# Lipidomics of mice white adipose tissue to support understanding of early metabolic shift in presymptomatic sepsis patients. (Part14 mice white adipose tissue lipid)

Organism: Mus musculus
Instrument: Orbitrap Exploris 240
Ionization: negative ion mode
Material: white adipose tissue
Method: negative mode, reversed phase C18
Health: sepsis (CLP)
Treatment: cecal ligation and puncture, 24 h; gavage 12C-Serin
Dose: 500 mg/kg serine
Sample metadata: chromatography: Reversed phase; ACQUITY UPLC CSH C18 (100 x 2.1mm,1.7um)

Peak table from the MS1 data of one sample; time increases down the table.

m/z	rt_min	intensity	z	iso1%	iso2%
495.221	2.20	3.9e5	1	25	-
401.291	2.20	3.8e5	1	27	-
672.136	2.20	3.7e5	1	35	-
778.526	2.20	3.5e5	1	45	-
309.174	2.20	3.5e5	1	14	-
293.179	2.20	3.4e5	1	14	-
429.266	2.20	3.2e5	1	23	-
761.535	2.20	3.0e5	1	45	-
709.520	2.20	3.0e5	1	45	-
310.931	2.20	2.8e5	-	-	-
568.195	2.20	2.7e5	1	42	-
581.119	2.20	2.4e5	-	-	-
649.108	2.20	2.3e5	1	29	-
718.568	2.20	2.3e5	-	-	-
456.862	2.20	1.8e5	-	-	-
239.903	2.20	1.5e5	-	-	-
498.212	2.20	1.4e5	-	-	-
412.192	2.20	1.3e5	-	-	-
397.226	2.20	1.3e5	-	-	-
399.147	2.20	1.2e5	-	-	-
812.369	2.20	1.2e5	-	-	-
597.095	2.20	1.2e5	-	-	-
486.192	2.20	1.0e5	-	-	-
731.508	2.20	9.7e4	1	61	-
497.156	2.20	9.7e4	-	-	-
810.441	2.20	9.5e4	-	-	-
673.391	2.20	9.0e4	-	-	-
919.297	2.20	9.0e4	-	-	-
417.244	2.21	4.4e5	-	-	-
711.077	2.21	1.9e5	-	-	-
620.122	2.21	1.6e5	1	35	-
513.133	2.21	1.6e5	1	34	-
337.205	2.21	1.6e5	-	-	-
682.411	2.21	1.5e5	1	46	-
513.226	2.21	1.4e5	1	36	-
643.090	2.21	1.3e5	1	35	-
811.439	2.21	1.3e5	-	-	-
446.845	2.21	1.2e5	-	-	-
387.084	2.21	1.1e5	-	-	-
373.045	2.21	1.1e5	-	-	-
777.527	2.21	1.1e5	-	-	-
290.934	2.21	1.0e5	-	-	-
575.196	2.21	1.0e5	-	-	-
308.907	2.21	9.9e4	-	-	-
428.270	2.21	9.0e4	-	-	-
226.966	2.21	8.9e4	-	-	-
443.259	2.22	5.1e5	1	25	9
310.870	2.22	2.1e5	-	-	-
653.457	2.22	1.7e5	1	40	-
343.994	2.22	1.6e5	-	-	-
804.397	2.22	1.6e5	-	-	-
574.103	2.22	1.1e5	-	-	-
427.287	2.22	1.1e5	-	-	-
444.145	2.24	2.5e5	1	25	-
437.100	2.24	1.8e5	-	-	-
449.163	2.24	1.1e5	-	-	-
451.163	2.24	1.0e5	-	-	-
492.176	2.25	4.2e5	-	-	-
458.128	2.25	3.7e5	1	27	-
465.207	2.25	3.5e5	1	23	-
415.192	2.25	2.8e5	1	26	-
439.097	2.25	2.3e5	1	28	74
590.364	2.25	1.9e5	1	46	-
433.191	2.25	1.7e5	-	-	-
703.473	2.25	1.4e5	-	-	-
437.212	2.25	1.4e5	-	-	-
354.150	2.25	1.3e5	-	-	-
387.196	2.25	1.1e5	-	-	-
631.136	2.25	1.1e5	-	-	-
673.426	2.25	1.0e5	-	-	-
508.212	2.25	9.2e4	-	-	-
474.103	2.26	3.2e5	1	21	59
494.161	2.26	3.1e5	1	25	-
484.131	2.26	2.5e5	-	-	-
557.059	2.26	2.3e5	1	48	69
418.053	2.26	1.9e5	1	20	-
434.116	2.26	1.8e5	-	-	-
717.103	2.26	1.7e5	1	70	41
229.921	2.26	1.7e5	-	-	-
498.184	2.26	1.1e5	-	-	-
517.241	2.26	1.0e5	-	-	-
489.246	2.26	9.9e4	-	-	-
488.155	2.26	9.6e4	-	-	-
301.023	2.26	9.6e4	-	-	-
636.076	2.26	9.6e4	1	51	-
231.917	2.26	9.3e4	-	-	-
722.398	2.26	9.2e4	-	-	-
438.139	2.26	9.2e4	-	-	-
414.059	2.27	5.6e5	1	18	92
382.145	2.27	3.5e5	1	30	-
424.088	2.27	3.2e5	1	19	59
464.074	2.27	2.5e5	1	24	88
300.026	2.27	2.0e5	-	-	-
474.070	2.27	1.4e5	-	-	-
372.116	2.27	1.4e5	-	-	-
310.858	2.27	1.1e5	-	-	-
666.005	2.27	1.0e5	1	50	-
431.032	2.28	1.5e5	1	38	-
635.076	2.28	1.3e5	-	-	-
294.885	2.28	1.1e5	-	-	-
